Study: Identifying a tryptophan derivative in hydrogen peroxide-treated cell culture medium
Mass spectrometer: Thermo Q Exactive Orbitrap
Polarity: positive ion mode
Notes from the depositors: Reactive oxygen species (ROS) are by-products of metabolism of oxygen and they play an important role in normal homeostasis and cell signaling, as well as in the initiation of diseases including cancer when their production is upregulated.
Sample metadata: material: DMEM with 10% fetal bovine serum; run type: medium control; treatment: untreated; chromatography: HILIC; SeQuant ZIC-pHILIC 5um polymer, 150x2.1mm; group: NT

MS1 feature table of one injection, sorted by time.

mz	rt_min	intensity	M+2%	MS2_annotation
174.0844	9.38	2.4e6	-
145.0992	9.38	2.3e6	-
119.0492	9.38	1.9e6	-
147.0437	9.38	1.6e6	-	C9H7O2+
91.0547	9.38	1.2e6	-
204.0625	9.38	8.3e5	-
95.0495	9.38	7.3e5	-
226.0442	9.38	6.6e5	-
130.0674	9.38	5.9e5	-
118.0652	9.38	4.6e5	-
198.0883	9.40	2.0e7	1
191.1045	9.40	1.1e6	-
100.1124	9.40	1.1e6	-
214.0900	9.40	8.7e5	-
276.0652	9.40	6.9e5	3
182.1258	9.43	5.5e5	-
182.0365	9.47	4.1e5	-
204.0861	9.53	4.2e5	-
162.1120	9.55	6.8e6	-
173.0918	9.55	6.4e5	9
244.0784	9.55	6.0e5	-
174.0886	9.55	5.7e5	-
146.1172	9.60	2.6e6	-	C7H16NO2+
104.0709	9.60	1.4e6	-
139.0177	9.62	6.3e5	-
123.0404	9.62	5.3e5	-
247.0570	9.76	1.2e6	1
386.1247	9.76	1.1e6	11
385.1277	9.76	6.0e5	14
387.1217	9.78	8.0e5	-
166.0528	9.85	6.6e7	5
204.0087	9.85	7.9e5	3
353.0799	9.85	4.1e5	9
188.0347	9.87	1.0e7	3
149.0264	9.87	4.0e6	3
172.0667	9.87	1.1e6	-
102.0553	9.87	5.8e5	-
74.0243	9.87	5.2e5	-
75.0269	9.87	3.8e5	-
210.0166	9.90	5.0e5	-
143.0449	9.94	7.3e5	-
304.0994	10.08	6.1e5	-
205.0679	10.10	6.9e5	-
253.1041	10.10	4.6e5	-
282.1175	10.13	4.1e6	1
147.0220	10.13	8.8e5	2
168.0764	10.15	1.6e6	-
185.1645	10.42	1.5e6	-	C10H21N2O+
338.0491	10.42	1.2e6	-
340.0462	10.42	9.5e5	-
336.0521	10.42	5.0e5	-
554.0558	10.49	5.0e5	-
446.0524	10.49	4.6e5	-
713.0651	10.51	5.8e6	76
711.0681	10.51	4.6e6	-
717.0592	10.51	2.4e6	40
709.0711	10.51	2.1e6	-
179.0402	10.51	1.7e6	-
177.0431	10.51	1.7e6	-
258.0308	10.51	7.7e5	-
553.0572	10.51	6.2e5	-
552.0587	10.51	5.9e5	-
212.1751	10.51	5.6e5	-
707.0740	10.51	5.1e5	-
181.0372	10.51	4.5e5	-
551.0600	10.51	4.1e5	-
444.0552	10.51	3.8e5	-
122.0812	10.54	6.3e5	-
350.0633	10.57	1.1e6	-
348.0691	10.57	8.8e5	-
258.1834	10.59	6.6e6	-
349.0662	10.59	1.4e6	10
198.0967	10.59	3.8e5	-
113.1075	10.62	7.6e5	-
257.9579	10.62	4.4e5	-
104.1072	10.65	1.2e7	-
258.0346	10.65	6.3e6	-
184.0729	10.65	4.0e6	-	C5H15NO4P+
124.9998	10.65	1.6e6	-
258.3338	10.65	1.2e6	-
310.1252	10.65	1.0e6	-
283.1092	10.65	7.8e5	-
440.0600	10.65	6.6e5	-
397.6450	10.65	6.3e5	-
132.0657	10.65	5.8e5	-
258.2609	10.65	5.2e5	-
305.0836	10.65	4.1e5	-
258.1091	10.68	9.0e8	1	C8H21NO6P+
515.2115	10.68	8.7e6	3	C16H41N2O12P2+
336.0862	10.68	8.6e6	3
362.0824	10.68	7.1e6	3
262.1019	10.68	5.6e6	-
257.8827	10.68	1.3e6	-
261.6036	10.68	1.3e6	-
170.1648	10.68	8.3e5	-
259.1876	10.68	7.7e5	-
523.1972	10.68	5.2e5	-
284.1054	10.70	3.4e6	-
537.1931	10.70	1.9e6	-	C16H40N2NaO12P2+
132.0484	10.70	1.2e6	-
